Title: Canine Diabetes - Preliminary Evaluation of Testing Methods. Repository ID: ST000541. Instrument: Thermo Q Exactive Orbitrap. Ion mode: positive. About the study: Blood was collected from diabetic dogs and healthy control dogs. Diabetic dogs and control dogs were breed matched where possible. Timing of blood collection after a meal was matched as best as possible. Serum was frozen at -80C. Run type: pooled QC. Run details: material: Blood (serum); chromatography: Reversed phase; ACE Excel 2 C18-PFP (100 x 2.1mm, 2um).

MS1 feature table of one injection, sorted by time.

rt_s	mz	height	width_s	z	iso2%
730	70.0124	4.3e5	3	-	-
730	186.2212	3.6e5	2	-	-
731	171.1375	7.5e5	3	1	-
731	209.1530	3.6e5	4	-	-
732	70.0124	4.1e5	2	-	-
732	89.5066	1.6e6	3	-	-
732	82.0221	4.3e5	3	-	-
732	89.0081	4.1e5	2	-	-
733	317.2312	8.7e5	2	1	-
733	299.2207	3.1e5	2	1	-
733	339.2131	2.6e5	2	1	-
734	70.0124	3.6e5	2	-	-
736	89.5066	1.6e6	3	-	-
736	89.0081	4.2e5	2	-	-
736	70.0124	3.7e5	1	-	-
736	82.0221	4.1e5	3	-	-
737	82.0221	4.2e5	3	-	-
737	70.0124	3.6e5	4	-	-
737	540.4095	3.2e5	5	1	5
739	82.0221	4.0e5	4	-	-
739	89.0081	4.3e5	3	-	-
740	89.5066	1.6e6	4	-	-
741	89.5066	1.5e6	2	-	-
741	129.1272	7.5e5	3	1	-
741	70.0124	3.5e5	4	-	-
742	89.0081	4.3e5	2	-	-
742	327.0071	2.9e5	3	1	102
742	448.2895	1.5e6	2	1	5
742	453.2448	1.2e6	2	1	5
742	255.6215	9.7e5	2	2	-
742	235.1082	7.4e5	2	2	-
742	413.2516	4.9e5	2	1	-
743	89.0081	4.5e5	2	-	-
744	223.0958	7.8e5	3	1	-
744	177.0542	7.8e5	3	1	-
744	359.2393	2.6e5	2	1	-
745	354.2839	1.5e6	2	1	3
745	89.5066	1.6e6	5	-	-
745	70.0125	3.3e5	1	-	-
746	89.0081	4.4e5	2	-	-
746	82.0221	3.9e5	4	-	-
747	191.1425	7.3e5	2	1	-
747	70.0124	3.4e5	1	-	-
747	89.5066	1.7e6	1	-	-
747	97.5144	2.5e5	76	-	-
748	89.0080	4.7e5	1	-	-
748	286.1430	2.8e5	2	1	-
749	89.5066	1.7e6	1	-	-
749	82.0221	3.9e5	5	-	-
749	215.1635	3.8e5	2	1	-
749	278.2082	3.2e5	9	-	-
750	89.5065	1.6e6	1	-	-
751	89.5066	1.6e6	1	-	-
751	245.1740	4.6e5	2	1	-
751	89.0081	4.4e5	3	-	-
751	70.0124	3.5e5	5	-	-
752	89.5066	1.6e6	1	-	-
752	228.1194	1.5e6	2	2	-
752	257.6189	5.2e5	2	2	-
752	768.5369	5.2e5	2	1	10
752	773.4923	4.1e5	2	1	13
752	421.3161	1.6e6	3	1	-
752	82.0220	3.6e5	2	-	-
752	407.3004	5.4e5	3	1	-
754	256.2262	4.3e5	14	-	-
754	468.3074	1.1e6	2	1	5
754	209.1530	8.5e5	3	1	-
754	89.0080	4.5e5	3	-	-
754	199.1687	9.7e5	3	1	-
754	111.1164	4.3e5	3	1	-
754	70.0124	3.3e5	3	-	-
754	217.1792	2.5e5	3	1	-
755	193.1218	2.5e5	3	-	-
755	89.5066	1.8e6	3	-	-
756	308.1247	6.4e5	5	1	-
756	89.0080	4.7e5	3	-	-
756	179.1062	1.3e6	3	1	-
757	70.0124	3.0e5	2	-	-
757	82.0221	3.5e5	10	-	-
757	89.5066	1.7e6	3	-	-
758	219.1122	4.7e5	2	1	-
758	263.1019	3.5e5	2	1	-
758	89.0081	4.9e5	3	-	-
758	70.0124	3.0e5	1	-	-
760	89.5066	1.7e6	3	-	-
760	89.0081	5.2e5	3	-	-
760	331.2106	5.0e5	2	1	-
760	290.2082	4.4e5	2	1	-
760	70.0124	3.3e5	3	-	-
760	268.2263	3.1e5	2	1	-
761	140.0679	1.1e6	2	1	-
761	353.1927	5.5e5	2	1	-
761	542.3231	4.1e5	2	1	-
761	353.2287	2.8e5	2	1	-
761	180.1015	6.2e5	2	1	-
761	501.1983	9.3e5	2	1	-
761	331.2467	2.9e5	2	1	-
762	427.2674	1.9e6	2	1	6
762	257.1735	1.1e6	2	1	-
762	483.2265	4.0e5	2	1	5
